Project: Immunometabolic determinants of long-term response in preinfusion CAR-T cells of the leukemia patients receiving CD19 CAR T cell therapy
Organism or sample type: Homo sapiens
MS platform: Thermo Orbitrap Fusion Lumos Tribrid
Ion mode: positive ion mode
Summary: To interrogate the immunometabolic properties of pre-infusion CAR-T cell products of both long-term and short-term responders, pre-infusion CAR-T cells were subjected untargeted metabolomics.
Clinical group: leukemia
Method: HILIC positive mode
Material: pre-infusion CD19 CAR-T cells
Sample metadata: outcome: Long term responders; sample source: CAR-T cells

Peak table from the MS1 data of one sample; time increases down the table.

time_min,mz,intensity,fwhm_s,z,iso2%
9.46,295.903,9.8e4,4,-,-
9.47,83.060,5.2e5,4,-,-
9.47,236.957,3.4e5,4,-,-
9.47,293.908,2.8e5,4,-,-
9.47,218.984,2.6e5,4,-,-
9.47,275.935,2.3e5,4,-,-
9.47,238.953,1.4e5,4,-,-
9.47,335.095,1.3e5,5,-,-
9.47,304.032,1.1e5,6,-,-
9.47,332.885,1.1e5,5,-,-
9.47,426.991,1.0e5,5,-,-
9.48,428.037,8.1e5,4,1,-
9.48,206.055,8.0e5,5,1,-
9.48,139.988,5.7e5,4,-,-
9.48,399.145,3.5e5,4,1,-
9.48,175.985,2.9e5,4,-,-
9.48,200.005,2.3e5,4,-,-
9.48,610.184,1.9e5,5,1,39
9.48,289.981,1.9e5,5,-,-
9.48,538.164,1.5e5,5,-,-
9.48,246.156,1.5e5,4,-,-
9.48,326.014,1.5e5,4,-,-
9.48,450.019,1.5e5,5,-,-
9.48,288.254,1.3e5,4,-,-
9.48,125.000,1.2e5,5,-,-
9.48,350.858,9.7e4,6,-,-
9.49,252.020,1.0e6,3,-,-
9.49,228.020,6.3e5,4,-,-
9.49,152.047,6.0e5,4,-,-
9.49,536.165,5.9e5,5,-,-
9.49,156.077,4.9e5,4,-,-
9.49,210.993,4.9e5,3,-,-
9.49,229.004,3.8e5,3,-,-
9.49,404.026,3.2e5,3,-,-
9.49,444.032,3.1e5,3,-,-
9.49,175.119,2.7e5,4,-,-
9.49,376.145,2.5e5,4,-,-
9.49,148.061,2.0e5,4,-,-
9.49,137.071,1.6e5,8,-,-
9.49,348.070,1.6e5,4,-,-
9.49,324.928,1.5e5,5,-,-
9.49,606.084,1.5e5,2,-,-
9.49,119.090,1.4e5,4,-,-
9.49,406.146,1.4e5,2,-,-
9.49,86.096,1.2e5,4,-,-
9.49,371.316,1.1e5,4,-,-
9.50,90.091,5.0e5,3,-,-
9.55,247.094,6.8e5,12,-,-
9.55,266.088,1.5e5,15,-,-
9.55,305.085,1.1e5,6,-,-
9.56,87.092,7.2e5,20,1,-
9.56,96.044,5.8e5,11,-,-
9.56,129.102,5.6e5,36,-,-
9.56,137.065,4.3e5,68,-,-
9.56,127.087,4.2e5,11,-,-
9.56,126.136,4.0e5,65,-,-
9.56,104.071,4.0e5,46,-,-
9.56,427.095,3.7e5,4,1,-
9.56,95.060,3.2e5,71,-,-
9.56,164.008,1.9e5,8,-,-
9.56,640.045,1.2e5,5,-,-
9.56,125.036,1.2e5,9,-,-
9.56,236.998,9.4e4,7,-,-
9.57,252.020,7.3e5,9,-,-
9.57,428.037,7.0e5,9,1,-
9.57,376.145,2.0e5,9,-,-
9.57,359.119,2.0e5,8,-,-
9.57,399.145,1.9e5,7,-,-
9.57,295.903,1.2e5,8,-,-
9.57,324.928,1.1e5,6,-,-
9.57,484.117,1.1e5,4,-,-
9.57,179.055,1.0e5,9,-,-
9.58,444.032,3.4e5,9,-,-
9.58,293.908,3.1e5,7,-,-
9.58,348.070,1.9e5,8,-,-
9.58,450.019,1.4e5,7,-,-
9.58,195.968,1.1e5,9,-,-
9.59,178.283,1.3e5,8,-,-
9.59,332.885,1.2e5,7,-,-
9.60,96.044,5.2e5,10,-,-
9.60,405.010,4.4e5,4,1,-
9.60,229.004,2.6e5,9,-,-
9.60,238.953,1.8e5,9,-,-
9.60,598.068,1.3e5,3,-,-
9.61,123.055,9.8e5,8,-,-
9.61,228.020,5.5e5,10,-,-
9.61,236.957,4.3e5,11,-,-
9.61,142.948,4.0e5,8,-,-
9.61,275.935,2.8e5,9,-,-
9.61,262.907,2.3e5,6,-,-
9.61,122.081,2.1e5,29,-,-
9.61,404.026,1.9e5,9,-,-
9.61,288.253,1.7e5,8,-,-
9.61,154.044,1.6e5,57,-,-
9.61,148.061,1.4e5,9,-,-
9.61,237.979,1.4e5,16,-,-
9.61,354.867,1.2e5,6,-,-
9.61,177.958,1.2e5,12,-,-
9.61,342.999,1.1e5,8,-,-
9.61,186.993,1.0e5,9,-,-
